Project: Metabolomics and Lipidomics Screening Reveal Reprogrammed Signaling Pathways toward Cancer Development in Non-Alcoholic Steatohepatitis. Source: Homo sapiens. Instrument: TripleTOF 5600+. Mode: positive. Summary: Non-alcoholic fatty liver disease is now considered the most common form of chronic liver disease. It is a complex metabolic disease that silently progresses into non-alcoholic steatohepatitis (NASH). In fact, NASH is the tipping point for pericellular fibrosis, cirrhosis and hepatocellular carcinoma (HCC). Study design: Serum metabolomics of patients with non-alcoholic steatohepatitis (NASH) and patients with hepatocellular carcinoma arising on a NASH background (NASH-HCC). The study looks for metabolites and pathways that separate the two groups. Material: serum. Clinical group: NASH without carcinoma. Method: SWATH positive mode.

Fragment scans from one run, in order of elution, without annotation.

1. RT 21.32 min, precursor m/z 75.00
strong (>30%): 59.049
medium (5-30%): 53.003 53.039 60.048 61.029 65.038 69.044
weak (<5%): 51.025 55.055 56.051 57.035 58.027 58.065 60.082 63.023 63.999 67.056 70.065 72.082

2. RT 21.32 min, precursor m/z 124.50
strong (>30%): 58.065 59.049 65.039 73.064 118.085
medium (5-30%): 51.023 55.055 59.071 77.038 79.054 91.054 93.056 95.084 103.054 106.065 108.082 114.091 115.054 119.092 120.081 121.028 122.095

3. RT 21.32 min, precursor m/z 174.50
strong (>30%): 149.024 158.155
medium (5-30%): 57.070 73.065 102.091 107.085 121.097 130.068 133.067 135.045 135.101 143.074 150.029 150.127 158.098 159.088 159.157 162.104 163.041 163.124 164.140 170.096

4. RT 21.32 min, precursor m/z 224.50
strong (>30%): 149.024 159.065 203.144 205.160
medium (5-30%): 57.069 79.055 81.070 93.070 95.085 121.029 121.101 133.099 143.087 145.102 163.151 177.129 204.139 207.173 209.149 217.110 219.177 220.184

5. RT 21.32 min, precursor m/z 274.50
strong (>30%): 149.022
medium (5-30%): 150.025 205.085 256.265
weak (<5%): 57.069 67.053 69.069 81.068 95.084 107.083 109.101 119.084 121.026 121.100 123.116 133.099 135.116 245.224 251.199 256.298 263.234 270.278

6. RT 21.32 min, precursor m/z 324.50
strong (>30%): 69.069 95.086 133.098 147.078 151.097 279.228 283.205 291.229 297.235 301.213 302.219 304.293 305.246 311.235 320.278
medium (5-30%): 89.058 241.178 281.239 306.245 309.275 312.327 321.302

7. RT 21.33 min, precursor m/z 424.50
strong (>30%): 133.088 239.150 377.323 385.310 389.322 401.321 403.353 405.156 405.337 413.328 415.289 415.356 417.372 419.321 421.348
medium (5-30%): 185.081 207.175 225.184 383.301 387.327 407.335 417.326

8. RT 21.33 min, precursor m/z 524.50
strong (>30%): 475.386 501.396 503.327 505.333 507.356 509.383 510.387 513.359 515.373 517.392 519.406 521.421
medium (5-30%): 281.054 327.205 473.363 491.378 493.391 502.401 503.408 504.335 506.339 508.369

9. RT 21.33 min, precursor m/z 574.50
strong (>30%): 517.389 519.402 550.631 551.369 555.355 557.375 558.375 559.391 560.397 561.407 563.325 570.454 571.336
medium (5-30%): 279.230 535.398 552.374 562.410 563.420 565.348 567.285 569.305 571.448

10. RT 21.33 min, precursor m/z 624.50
strong (>30%): 184.074 277.219 279.233 355.072 591.467 603.409 604.428 605.419 606.428 607.425 609.462 610.185 611.188 611.336 612.182 613.320 614.488 615.456 617.374 619.479 620.486 621.427

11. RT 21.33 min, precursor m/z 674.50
strong (>30%): 184.075 647.358 648.362 650.444 651.449 653.442 657.427 658.507 659.415 661.409 662.436 663.428 664.409 665.438 667.428 671.429
medium (5-30%): 309.278 654.444 655.421 660.407 666.431 669.416

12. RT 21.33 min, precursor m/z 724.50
strong (>30%): 184.074 703.539
medium (5-30%): 185.075 309.278 389.187 405.158 702.525 704.457 704.543 705.418 706.487 706.536 707.532 708.484 709.413 715.520 716.479 717.388 717.532 719.557 720.540 722.488

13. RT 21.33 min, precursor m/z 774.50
strong (>30%): 184.072 758.568 759.571 760.581
medium (5-30%): 185.077 737.451 738.453 756.552 761.584 762.588 768.582 770.519 772.579
weak (<5%): 162.956 721.478 739.455 755.534 757.555 766.572 767.568 769.577 771.500

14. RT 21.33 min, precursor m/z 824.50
strong (>30%): 184.073 804.544 806.566 807.571 808.582 809.588 810.594 811.606 820.525 821.530 822.538
medium (5-30%): 761.446 762.447 800.543 801.546 805.539 812.607 813.579 814.557 815.564 816.577 818.579

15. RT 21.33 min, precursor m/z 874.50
strong (>30%): 603.533 796.518 797.534 798.525 850.552 852.529 854.504 855.523 856.560 858.555 865.556 870.530 871.552 872.548
medium (5-30%): 851.568 853.558 857.566 860.561 864.565 866.509 868.515 869.527

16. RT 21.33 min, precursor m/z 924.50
strong (>30%): 481.349 487.338 627.525 796.521 797.539 798.539 900.562 901.512 902.554 902.627 904.555 906.498 907.265 908.507 909.555 910.535 913.497 913.570 914.580 916.508 919.554 921.994

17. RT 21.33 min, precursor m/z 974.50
strong (>30%): 491.326 503.312 505.339 507.360 509.377 519.303 525.352 531.349 547.333 796.534 952.582 956.671 957.637 959.494 962.683 964.705 965.600 966.557 966.719 969.533 970.716 971.597

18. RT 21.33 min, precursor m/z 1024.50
strong (>30%): 509.376 513.330 547.330 557.382 559.367 561.302 563.309 569.289 599.369 797.497 1002.294 1003.652 1004.353 1004.657 1011.545 1011.626 1012.451 1015.654 1017.689 1019.631 1021.647 1022.696

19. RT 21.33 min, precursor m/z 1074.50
strong (>30%): 525.355 535.281 547.336 575.368 585.292 587.328 591.361 615.349 796.532 797.527 1050.546 1051.652 1053.591 1057.556 1059.547 1062.666 1063.599 1063.711 1064.607 1067.602 1068.540 1068.632

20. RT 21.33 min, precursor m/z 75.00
strong (>30%): 59.049
medium (5-30%): 53.002 53.039 60.044 61.027 69.043 70.065
weak (<5%): 50.015 51.023 53.998 55.054 58.028 58.064 58.870 60.080 61.050 65.037 66.047 67.052 72.042 72.081 73.066

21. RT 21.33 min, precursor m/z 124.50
strong (>30%): 59.050 65.040 118.087 121.030
medium (5-30%): 55.055 58.066 72.082 73.065 77.039 79.055 80.052 91.053 93.064 97.065 100.076 106.066 108.080 114.093 117.059 119.089 120.081 122.098

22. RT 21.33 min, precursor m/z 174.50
strong (>30%): 149.026 158.155
medium (5-30%): 59.050 73.065 81.070 89.061 91.054 93.061 102.091 105.069 115.054 119.088 121.030 133.103 135.046 152.146 157.081 158.094 159.157 163.040 163.123 167.072

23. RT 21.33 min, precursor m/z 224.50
strong (>30%): 149.023 205.160 206.162 207.170 217.110 220.182
medium (5-30%): 67.053 79.053 91.053 95.085 119.085 121.101 133.100 135.114 145.099 147.098 159.064 162.056 163.147 177.125 204.140 219.177

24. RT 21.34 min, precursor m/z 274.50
strong (>30%): 149.023
medium (5-30%): 150.027 205.084 256.262
weak (<5%): 57.069 67.053 81.069 83.085 95.085 107.086 109.100 119.084 121.028 121.102 123.116 201.048 245.228 251.200 255.169 256.298 263.234 270.278

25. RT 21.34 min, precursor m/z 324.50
strong (>30%): 151.095 301.214 304.301 311.242
medium (5-30%): 95.084 119.084 121.101 123.117 133.097 135.117 147.078 171.116 199.169 249.190 263.236 281.249 302.219 307.247 309.268 313.247 317.114 319.264

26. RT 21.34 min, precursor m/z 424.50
strong (>30%): 133.087 239.149 387.324 403.334 405.157 405.333 415.296 417.347 419.324 421.344
medium (5-30%): 129.017 189.164 207.174 225.183 377.323 385.309 389.320 391.324 401.317 407.336 413.325 422.356

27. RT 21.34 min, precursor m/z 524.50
strong (>30%): 475.379 501.391 503.320 505.328 507.351 509.375 510.381 513.350 515.365 517.382 519.401
medium (5-30%): 281.049 327.200 473.358 493.383 502.391 503.402 504.329 508.351 511.370 520.398 521.413

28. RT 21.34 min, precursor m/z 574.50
strong (>30%): 517.391 519.404 551.372 552.383 555.358 557.374 558.376 559.393 560.392 561.406 563.327 570.457
medium (5-30%): 535.402 537.418 550.631 553.411 563.429 564.345 565.347 569.303 571.333 571.442

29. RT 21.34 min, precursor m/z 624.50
strong (>30%): 355.071 591.456 601.390 603.412 605.429 606.430 607.433 609.462 610.184 611.184 611.339 612.176 613.332 613.420 614.480 615.445 617.374 617.458 618.417 619.481 620.470 621.407

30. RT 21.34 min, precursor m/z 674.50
strong (>30%): 184.074 647.361 648.362 650.445 651.446 652.447 653.444 657.439 658.513 659.447 661.396 663.421 664.400 665.406 666.423 671.433
medium (5-30%): 309.280 429.092 654.441 655.431 662.415 670.450

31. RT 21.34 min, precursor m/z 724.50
strong (>30%): 184.072 702.528
medium (5-30%): 185.075 309.280 405.159 701.441 703.428 703.549 704.552 705.417 706.535 707.545 708.468 711.463 713.473 716.483 716.539 716.985 718.543 720.552 721.512 722.514

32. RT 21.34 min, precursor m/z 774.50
strong (>30%): 184.072 758.567 759.571 760.579
medium (5-30%): 185.076 737.455 756.549 761.582 762.590 770.509 772.575
weak (<5%): 162.956 721.478 738.456 739.461 755.536 757.557 766.574 767.563 768.586 769.580 771.511

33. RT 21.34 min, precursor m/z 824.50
strong (>30%): 184.073 804.551 806.567 807.573 808.585 809.589 810.596 811.609 820.527 821.531 822.537
medium (5-30%): 761.452 762.459 763.465 800.542 801.548 803.523 805.544 812.600 814.549 815.546 816.583

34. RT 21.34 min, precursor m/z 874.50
strong (>30%): 603.541 796.523 850.565 851.541 853.560 854.545 855.540 856.515 856.591 857.541 859.549 863.535 865.572 869.551 870.528 871.544 872.546
medium (5-30%): 797.515 852.544 858.578 862.514 866.514

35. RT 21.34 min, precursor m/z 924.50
strong (>30%): 507.342 627.536 796.521 797.525 798.536 901.512 902.497 903.546 904.510 905.550 907.515 908.519 909.529 910.599 912.532 913.482 914.515 918.408 918.581 919.470 919.583 920.483

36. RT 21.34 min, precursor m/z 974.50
strong (>30%): 487.335 514.327 519.299 525.357 529.331 531.361 533.361 547.332 798.518 951.451 954.614 956.262 957.649 961.470 961.559 963.628 964.699 965.509 966.634 967.595 969.565 971.585

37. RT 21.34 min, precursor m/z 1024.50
strong (>30%): 487.353 509.381 525.342 531.302 547.341 559.391 563.317 567.286 575.377 597.325 796.516 1002.287 1004.934 1006.676 1009.519 1010.535 1011.703 1012.573 1014.665 1017.598 1018.721 1021.701

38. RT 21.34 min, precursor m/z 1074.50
strong (>30%): 526.359 547.326 561.290 563.334 569.318 573.359 591.369 593.350 613.319 796.528 1051.664 1052.658 1053.468 1053.604 1054.716 1055.718 1056.651 1058.692 1062.657 1063.668 1065.704 1069.569

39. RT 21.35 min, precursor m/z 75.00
strong (>30%): 59.049
medium (5-30%): 53.003 60.048 61.029 69.043
weak (<5%): 51.024 53.039 54.006 55.016 55.055 56.051 57.036 58.867 60.080 61.049 65.043 67.053 68.053 70.064 72.044 72.082 73.063

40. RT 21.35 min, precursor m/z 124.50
strong (>30%): 58.066 59.050 65.039 73.066 118.087 121.029
medium (5-30%): 59.073 72.081 77.039 78.039 81.069 91.055 93.062 106.064 107.076 108.081 109.012 114.094 115.058 119.086 121.097 122.097

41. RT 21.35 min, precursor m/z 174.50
strong (>30%): 149.021 158.152
medium (5-30%): 73.065 91.051 93.060 102.089 105.067 115.053 121.028 130.065 132.081 135.043 135.108 143.068 150.026 151.108 152.143 156.078 158.092 159.155 170.095 172.106

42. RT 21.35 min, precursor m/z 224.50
strong (>30%): 149.021 205.157 220.182
medium (5-30%): 67.052 79.053 81.069 91.052 93.069 109.100 119.083 121.098 129.067 133.099 141.000 145.099 159.064 161.130 163.146 177.054 207.171 217.105 219.172

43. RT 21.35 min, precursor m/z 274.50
strong (>30%): 149.023
medium (5-30%): 150.025 205.084 256.263
weak (<5%): 57.069 67.053 69.067 71.085 81.067 95.084 109.099 119.085 121.027 121.098 133.100 135.115 151.026 201.047 206.089 256.297 263.237 270.278

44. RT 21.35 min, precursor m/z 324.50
strong (>30%): 95.086 121.099 133.100 147.081 151.098 279.237 281.235 301.218 302.228 304.302 311.271 317.116
medium (5-30%): 57.070 69.070 81.069 107.080 283.208 289.268 291.241 305.250 309.240 319.273

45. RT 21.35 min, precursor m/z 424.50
strong (>30%): 133.088 185.117 207.175 225.184 239.150 315.254 377.317 387.323 401.315 403.336 405.160 405.334 415.281 415.347 417.369 419.323 421.350
medium (5-30%): 359.294 385.308 389.331 407.336 413.332

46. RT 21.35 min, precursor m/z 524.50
strong (>30%): 475.382 501.392 503.323 505.328 507.352 509.376 510.383 513.355 515.367 517.384 519.400
medium (5-30%): 281.050 327.203 473.360 491.371 493.387 502.397 503.401 504.409 508.364 511.391 521.417

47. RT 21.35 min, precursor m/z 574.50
strong (>30%): 517.386 519.404 535.403 537.415 550.628 551.369 552.386 557.372 558.376 559.389 560.390 561.408 563.326 563.425 570.452 571.337
medium (5-30%): 521.416 553.404 555.352 564.348 565.342 569.306

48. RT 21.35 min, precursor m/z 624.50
strong (>30%): 184.074 277.219 355.073 573.455 591.465 601.388 603.403 605.430 606.438 607.450 609.467 610.188 611.180 611.336 612.186 613.336 613.432 614.479 615.459 617.381 619.475 621.418

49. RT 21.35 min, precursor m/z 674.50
strong (>30%): 184.071 309.275 647.357 648.352 650.440 651.454 652.456 653.434 654.442 655.417 657.432 658.506 659.415 659.498 660.415 661.401 663.433 664.390 665.414 671.418
medium (5-30%): 657.379 669.411

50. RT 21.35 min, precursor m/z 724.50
strong (>30%): 184.072
medium (5-30%): 185.076 309.278 702.539 703.400 703.536 704.543 705.418 705.503 706.525 707.515 708.471 711.468 712.496 713.463 714.525 715.448 716.481 716.984 719.564 720.569 721.539

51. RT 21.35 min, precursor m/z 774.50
strong (>30%): 184.071 758.565 759.570 760.579
medium (5-30%): 185.074 737.449 738.454 756.553 761.583 762.587 768.586 769.567 770.518 772.577
weak (<5%): 162.954 739.453 754.535 755.533 757.548 766.569 767.557 771.516

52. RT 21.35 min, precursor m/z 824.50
strong (>30%): 184.074 804.545 806.567 807.576 808.584 809.591 810.603 811.602 820.526 821.531 822.542
medium (5-30%): 761.453 762.448 763.465 800.540 805.552 812.607 813.589 814.570 815.563 816.581 818.589

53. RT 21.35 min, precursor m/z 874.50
strong (>30%): 603.540 796.517 797.523 850.548 851.572 852.539 854.499 855.566 856.536 857.570 858.577 859.556 863.548 868.589 869.515 870.526 871.477 872.559
medium (5-30%): 854.554 860.579 861.651 862.504

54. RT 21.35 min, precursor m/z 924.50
strong (>30%): 471.236 477.295 491.322 627.539 628.535 796.518 889.598 900.622 901.528 902.601 905.485 906.263 906.557 908.530 908.986 912.496 913.492 915.432 918.455 918.677 919.460 920.562

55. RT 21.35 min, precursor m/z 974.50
strong (>30%): 503.318 505.327 509.384 525.352 531.360 545.299 547.334 796.538 797.518 820.548 950.656 951.563 952.427 956.637 958.308 959.445 961.670 962.578 963.504 964.692 969.531 972.687

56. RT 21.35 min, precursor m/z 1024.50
strong (>30%): 525.355 532.378 547.330 563.311 569.318 575.363 796.529 797.525 1000.794 1001.663 1002.630 1003.614 1005.647 1006.680 1007.432 1007.617 1008.641 1011.670 1016.370 1016.548 1019.662 1020.623

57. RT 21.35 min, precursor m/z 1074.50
strong (>30%): 525.359 557.379 569.311 575.381 579.388 585.294 796.531 1051.668 1053.592 1055.704 1059.673 1061.592 1062.674 1063.541 1063.640 1064.626 1066.713 1067.635 1068.671 1070.713 1072.591
medium (5-30%): 1069.666

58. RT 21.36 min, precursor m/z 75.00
strong (>30%): 59.049
medium (5-30%): 51.025 53.002 60.052 61.030 69.045 70.065
weak (<5%): 52.023 53.040 54.007 55.056 56.051 58.063 58.869 59.306 60.081 63.026 65.037 68.048 72.043 72.083 73.067

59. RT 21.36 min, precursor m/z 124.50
strong (>30%): 58.064 59.048 65.038 118.085
medium (5-30%): 57.068 67.048 72.081 73.064 77.037 79.052 91.053 93.033 93.056 103.054 106.063 107.068 108.076 109.011 115.053 121.027 121.091 122.094

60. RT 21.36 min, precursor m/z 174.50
strong (>30%): 149.021 158.153
medium (5-30%): 55.052 57.070 73.063 79.053 91.052 93.059 102.089 105.069 107.078 111.116 123.082 135.043 135.105 150.024 151.108 156.078 158.096 159.157 163.037 170.095

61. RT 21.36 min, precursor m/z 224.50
strong (>30%): 149.023 205.157 219.171 220.177
medium (5-30%): 79.053 81.069 91.053 93.069 95.083 105.070 119.084 121.101 131.081 133.099 145.100 147.115 161.129 175.149 177.126 204.148 207.172 217.105

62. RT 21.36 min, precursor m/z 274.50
strong (>30%): 149.023
medium (5-30%): 150.026 205.087 256.264
weak (<5%): 57.070 67.054 69.069 81.070 95.084 119.085 121.029 121.101 133.100 135.117 147.115 151.026 201.047 245.223 251.200 257.269 263.236 270.279

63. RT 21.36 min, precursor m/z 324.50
strong (>30%): 69.070 98.984 107.079 119.085 133.098 147.080 149.133 151.097 199.168 253.224 263.237 281.241 283.209 291.236 301.137 301.219 304.299 307.251 309.226 309.278 311.292 319.267
